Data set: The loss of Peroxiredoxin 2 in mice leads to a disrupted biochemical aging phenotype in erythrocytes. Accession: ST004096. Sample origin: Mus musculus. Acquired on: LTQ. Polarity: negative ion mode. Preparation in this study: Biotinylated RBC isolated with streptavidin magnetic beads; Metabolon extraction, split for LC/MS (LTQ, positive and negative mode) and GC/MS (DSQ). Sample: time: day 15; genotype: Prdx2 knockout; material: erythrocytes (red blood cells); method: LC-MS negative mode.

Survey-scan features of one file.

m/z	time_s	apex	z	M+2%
254.6	313	2.0e4	-	-
832.7	313	1.8e4	-	-
831.9	314	2.0e4	-	-
367.3	314	1.6e4	-	-
646.1	314	1.2e5	1	12
359.2	314	2.4e4	-	-
632.1	314	2.0e4	1	-
235.1	314	1.7e4	-	-
295.3	314	1.7e4	-	-
456.5	315	3.2e5	1	-
412.9	315	5.9e4	1	-
395.3	315	3.9e4	1	-
478.0	315	3.7e4	1	-
265.2	316	6.7e4	1	-
124.1	316	5.5e4	-	-
358.9	316	4.0e4	-	-
455.5	316	3.7e4	-	-
357.1	316	3.0e4	-	-
418.4	316	3.0e4	-	-
417.1	316	2.9e4	-	-
326.5	316	2.6e4	-	-
397.3	316	2.3e4	-	-
453.2	316	1.8e4	-	-
297.3	316	1.1e5	1	-
296.4	316	5.5e4	-	-
225.3	316	3.9e4	1	-
250.4	316	2.2e4	-	-
213.2	317	2.9e7	1	1
426.9	317	1.6e6	1	3
258.9	317	2.5e5	1	-
425.3	317	4.6e4	-	-
175.0	317	3.4e4	-	-
302.8	317	3.2e4	-	-
286.3	317	3.0e4	1	-
764.5	317	2.6e4	-	-
381.3	317	2.6e4	-	-
273.0	317	2.4e4	-	-
261.4	317	2.3e4	-	-
136.2	317	2.3e4	-	-
272.2	317	2.3e4	-	-
392.9	317	1.9e4	-	-
561.4	317	1.9e4	-	-
497.3	317	1.8e4	-	-
132.2	317	1.8e4	-	-
130.1	317	1.7e4	-	-
750.3	317	1.7e4	-	-
532.1	317	1.6e4	-	-
310.4	318	7.1e4	-	-
439.4	318	3.1e4	-	-
113.1	318	3.0e4	-	-
335.3	318	2.5e4	-	-
496.4	318	1.8e4	-	-
401.1	318	1.7e4	-	-
338.8	318	1.4e5	1	-
299.3	318	1.4e5	1	-
447.5	318	2.6e4	-	-
460.7	318	1.9e4	-	-
547.3	318	1.7e4	-	-
359.2	319	4.8e4	-	-
399.1	319	4.5e4	1	-
338.2	319	3.1e4	-	-
183.2	319	1.8e4	-	-
409.3	319	4.4e4	1	-
383.0	319	4.0e4	-	-
372.3	319	1.9e4	-	-
275.2	319	1.8e4	-	-
311.2	319	2.7e5	1	7
385.2	319	1.4e5	1	10
372.8	319	9.6e4	1	-
324.3	320	3.6e4	-	-
364.2	320	1.7e4	-	-
512.7	320	1.6e4	-	-
513.0	320	1.9e4	-	-
309.4	320	1.6e4	-	-
300.2	320	1.2e5	-	-
421.3	320	9.3e4	1	21
239.3	320	4.2e4	-	-
321.2	320	2.4e4	-	-
420.1	320	2.3e4	-	-
469.0	320	1.9e4	1	-
258.5	320	1.9e4	-	-
254.4	321	1.3e7	1	2
253.5	321	3.9e6	-	-
252.6	321	9.2e5	-	-
509.4	321	3.7e5	1	3
508.5	321	3.2e5	-	-
251.6	321	2.0e5	-	-
299.4	321	6.5e4	-	-
250.5	321	5.6e4	-	-
352.3	321	3.9e4	-	-
106.2	321	3.9e4	-	-
298.5	321	3.2e4	-	-
505.3	321	2.6e4	-	-
480.9	321	2.4e4	-	-
451.4	321	2.0e4	-	-
249.3	321	2.0e4	-	-
467.4	321	1.9e4	1	-
383.3	321	1.7e4	-	-
150.2	321	1.7e4	-	-
314.4	321	1.7e4	-	-
459.6	321	1.6e4	-	-
419.3	321	1.6e4	-	-
291.3	321	1.3e5	1	-
352.8	321	1.2e5	-	-
482.1	321	7.5e4	1	-
808.4	321	5.7e4	-	-
507.1	321	5.1e4	-	-
344.3	321	1.5e4	-	-
227.3	321	1.6e6	1	2
516.6	321	2.0e4	-	-
454.6	321	1.9e4	-	-
273.1	321	1.9e4	-	-
455.4	321	1.9e4	-	-
277.2	322	3.8e5	1	-
301.3	322	2.2e5	-	-
653.5	322	1.8e4	-	-
217.1	322	1.6e4	-	-
325.2	323	3.1e5	1	-
386.8	323	6.8e4	1	-
507.3	323	2.4e4	-	-
355.0	323	1.8e4	-	-
544.2	323	8.4e4	1	-
293.3	323	4.1e4	1	-
568.2	323	2.9e4	1	-
316.6	323	1.6e4	-	-
831.5	324	8.4e4	-	-
453.4	324	1.5e4	-	-
366.7	324	6.5e4	-	-
270.4	324	5.3e4	-	-
271.3	324	5.3e4	-	-
429.3	324	3.0e4	1	-
489.3	324	2.2e4	1	-
368.1	324	2.1e4	-	-
305.3	324	1.1e5	1	16
437.4	324	1.5e4	1	-
241.3	325	8.6e5	1	-
830.4	325	1.1e5	-	-
302.3	325	6.1e4	-	-
367.1	325	4.5e4	-	-
480.7	325	2.2e4	-	-
481.3	325	3.7e5	1	8
327.3	325	1.3e5	1	-
606.7	325	3.1e4	-	-
630.8	325	1.7e4	-	-
303.3	326	1.3e6	1	-
279.3	326	7.6e5	1	-
339.3	326	2.3e5	1	8
394.3	326	5.8e4	1	-
343.3	326	5.0e4	1	-
809.4	326	3.6e4	-	-
396.3	326	3.2e4	-	-
400.1	326	3.1e4	-	-
401.6	326	1.6e4	-	-
330.6	326	4.9e4	-	-
400.8	326	3.4e4	-	-
439.3	326	2.3e4	-	-
337.3	326	2.2e4	-	-
349.3	326	2.1e4	-	-
402.2	326	1.6e4	-	-
348.5	326	1.5e4	-	-
315.2	326	2.3e4	-	-
252.5	327	2.3e4	-	-
471.3	327	1.8e4	1	-
267.3	327	1.2e5	1	-
329.3	327	5.7e4	-	-
378.3	327	2.0e4	-	-
648.7	327	2.3e4	-	-
288.9	328	5.3e4	-	-
286.5	328	7.9e5	1	-
285.6	328	2.4e5	-	-
489.3	328	1.7e5	1	10
305.4	328	7.5e4	-	-
284.4	328	6.1e4	-	-
522.2	328	2.5e4	1	-
221.2	329	4.7e4	1	-
229.2	329	3.6e4	-	-
381.4	329	2.7e4	-	-
419.4	329	1.8e4	-	-
774.6	329	1.6e4	1	-
354.8	329	1.5e4	-	-
255.3	329	1.0e7	1	1
300.9	329	1.2e5	-	-
510.1	329	7.6e4	-	-
367.3	329	2.6e4	-	-
468.6	329	2.5e4	-	-
700.7	329	1.7e4	1	-
473.3	329	1.3e6	1	7
534.6	329	8.9e4	1	9
884.6	329	2.3e4	-	-
794.1	330	2.1e4	-	-
401.2	330	1.7e4	-	-
232.2	330	1.4e5	1	6
883.6	330	3.0e4	-	-
326.6	330	2.4e4	-	-
423.2	330	2.3e4	-	-
563.1	330	1.7e4	-	-
281.3	331	1.8e6	1	-
297.4	331	5.7e4	-	-
759.6	331	4.1e4	-	-
327.2	331	2.9e4	-	-
243.2	331	2.7e4	-	-
489.2	331	1.9e4	-	-
356.2	331	1.7e4	-	-
445.4	331	1.5e5	-	-
330.7	331	2.8e4	-	-
269.3	331	4.6e5	1	5
331.3	331	2.0e5	1	-
717.5	331	2.9e4	1	-
461.4	331	1.8e4	-	-
876.6	331	1.6e4	-	-
792.6	331	1.5e4	-	-
106.4	332	5.4e4	-	-
299.3	332	3.3e4	-	-
359.3	332	2.9e4	1	-
302.6	332	4.3e5	1	-
351.3	332	2.2e5	1	-
301.5	332	1.1e5	-	-
832.5	332	4.8e4	-	-
300.4	332	3.0e4	-	-
347.4	332	2.9e4	-	-
246.2	333	5.4e4	1	-
406.5	333	2.3e4	-	-
460.6	333	2.0e4	-	-
760.6	333	3.3e4	-	-
307.4	333	2.0e4	-	-
372.5	333	1.9e4	-	-
373.3	333	1.9e4	-	-
835.5	333	1.6e4	-	-
459.5	333	1.6e4	-	-
248.3	334	9.3e4	1	-
806.4	334	2.8e4	-	-
517.5	334	2.2e4	-	-
345.4	334	2.6e5	1	-
295.3	334	2.9e4	-	-
208.2	334	2.2e4	-	-
205.2	335	6.1e5	1	2
500.3	335	6.1e4	1	-
339.3	335	5.6e4	1	-
446.5	335	5.4e4	1	-
559.6	335	3.8e4	1	-
314.6	335	2.5e4	-	-
403.4	335	8.0e4	1	-
807.6	335	2.8e4	-	-
794.1	336	3.3e4	-	-
394.5	336	2.2e4	-	-
764.4	336	2.7e4	-	-
484.4	336	2.5e4	-	-
524.3	337	7.0e4	-	-
532.2	337	5.4e4	1	-
416.3	337	4.7e4	-	-
378.2	337	4.4e4	-	-
650.4	337	2.9e4	1	-
431.4	337	2.5e4	1	-
402.4	337	2.5e4	-	-
323.3	337	2.3e4	-	-
765.6	337	2.3e4	-	-
442.5	337	2.3e4	1	-
605.6	337	2.2e4	-	-
401.6	337	1.7e4	-	-
318.6	337	2.9e7	1	2
317.8	337	8.1e6	-	-
637.5	337	4.6e6	1	7
636.5	337	3.0e6	-	-
316.7	337	9.5e5	-	-
364.3	337	5.0e5	1	6
634.5	337	1.8e5	-	-
363.4	337	1.8e5	-	-
664.1	337	3.8e4	-	-
531.8	337	3.8e4	-	-
633.6	337	3.2e4	-	-
660.2	337	2.9e4	-	-
379.1	337	2.7e4	-	-
858.4	337	1.9e4	-	-
338.3	337	1.8e4	-	-
440.5	337	1.7e4	-	-
315.7	337	1.2e5	-	-
136.1	337	3.1e4	-	-
483.5	337	2.3e4	-	-
879.1	337	2.1e4	-	-
526.3	337	1.8e4	-	-
485.6	337	1.8e4	-	-
500.4	338	9.5e4	1	-
301.3	338	2.2e4	-	-
380.4	338	1.9e4	-	-
602.2	338	2.6e5	1	15
469.1	338	4.2e4	1	-
834.9	338	4.1e4	-	-
209.1	338	1.7e4	-	-
313.3	338	1.6e4	-	-
329.0	338	9.9e4	1	-
805.4	338	1.6e4	-	-
283.3	339	7.2e6	1	2
566.9	339	3.9e5	1	-
241.3	339	2.3e4	-	-
833.8	339	7.0e4	-	-
372.8	339	2.6e4	-	-
803.0	339	2.4e4	1	-
349.3	340	2.4e4	1	-
222.2	340	1.6e4	-	-
548.3	340	1.6e4	-	-
807.3	341	2.5e4	-	-
309.3	341	2.2e4	-	-
821.3	341	2.0e4	-	-
808.1	342	1.0e5	1	13
453.3	342	5.1e4	1	13
172.3	342	4.3e4	-	-
469.2	342	2.8e4	-	-
528.5	342	2.4e4	-	-
514.7	342	2.1e4	-	-
527.4	342	1.5e4	-	-
496.7	342	6.2e4	1	-
794.1	342	4.8e4	-	-
856.4	342	2.5e4	-	-
497.6	342	1.9e4	-	-
738.5	343	2.6e4	-	-
856.9	343	2.3e4	-	-
334.6	343	3.2e4	1	-
219.3	344	2.3e5	1	3
355.2	344	3.2e4	-	-
333.4	344	3.0e4	-	-
405.5	344	2.1e4	-	-
478.3	344	2.1e4	-	-
820.2	344	3.7e4	-	-
151.1	344	2.8e4	-	-
339.4	344	2.8e4	1	-
528.3	345	3.0e4	-	-
445.4	345	1.5e5	-	-
447.5	345	2.7e4	-	-
795.2	345	2.5e4	-	-
293.3	346	3.3e4	1	-
836.3	346	1.9e4	-	-
810.2	346	1.6e4	1	-
403.4	347	7.3e4	-	-
245.3	347	3.4e4	1	13
329.3	347	2.4e4	-	-
443.2	347	2.3e4	1	-
842.1	347	2.1e4	1	-
353.4	348	1.6e4	-	-
331.3	348	1.5e5	-	-
561.6	348	1.9e4	-	-
299.4	348	1.6e4	-	-
346.4	348	8.1e4	-	-
478.3	348	4.2e4	1	-
788.5	348	2.2e4	-	-
328.7	348	1.5e4	-	-
835.9	349	2.5e4	-	-
710.4	349	1.6e4	-	-
711.0	349	8.0e4	1	11
696.8	349	1.9e4	1	-
186.2	350	4.2e4	-	-
789.5	350	2.9e4	1	-
332.4	350	4.2e4	-	-
873.6	350	5.8e4	-	-
179.1	350	2.4e4	-	-
805.8	350	1.7e4	-	-
112.1	351	2.8e5	-	-
350.6	351	7.1e4	1	11
856.0	351	4.7e4	1	-
845.8	351	2.4e4	-	-
349.6	351	1.8e4	-	-
536.6	351	2.3e4	-	-
406.5	351	2.2e4	1	18
664.7	351	1.5e4	-	-
717.5	352	2.7e4	-	-
766.5	352	1.8e4	-	-
359.4	352	1.5e4	-	-
328.8	353	1.9e4	-	-
311.4	354	1.2e5	1	-
198.1	354	4.1e4	-	-
106.2	354	2.8e4	-	-
855.6	354	1.7e4	-	-
859.4	354	2.9e4	-	-
345.4	354	2.7e5	-	-
857.5	355	2.0e4	-	-
372.4	355	1.7e4	-	-
401.1	355	1.6e4	-	-
885.5	356	6.7e4	1	29
618.6	356	2.9e4	1	-
759.6	356	3.9e4	-	-
473.4	356	1.7e4	-	-
373.3	356	1.5e4	-	-
874.6	356	4.8e4	1	-
282.4	356	2.9e4	-	-
474.0	356	2.8e4	1	-
367.5	356	2.0e4	-	-
250.3	356	1.5e4	-	-
856.0	357	2.4e4	-	-
649.7	357	2.0e4	-	-
836.0	357	2.0e4	1	-
185.1	358	4.0e4	-	-
161.1	358	4.0e4	-	-
119.1	358	2.6e4	-	-
872.9	359	1.8e4	-	-
806.4	359	5.7e4	1	-
183.2	359	3.1e4	-	-
847.3	359	2.7e4	-	-
634.7	359	2.3e4	-	-
835.8	359	1.9e4	-	-
166.1	360	5.7e4	-	-
402.6	360	1.6e4	-	-
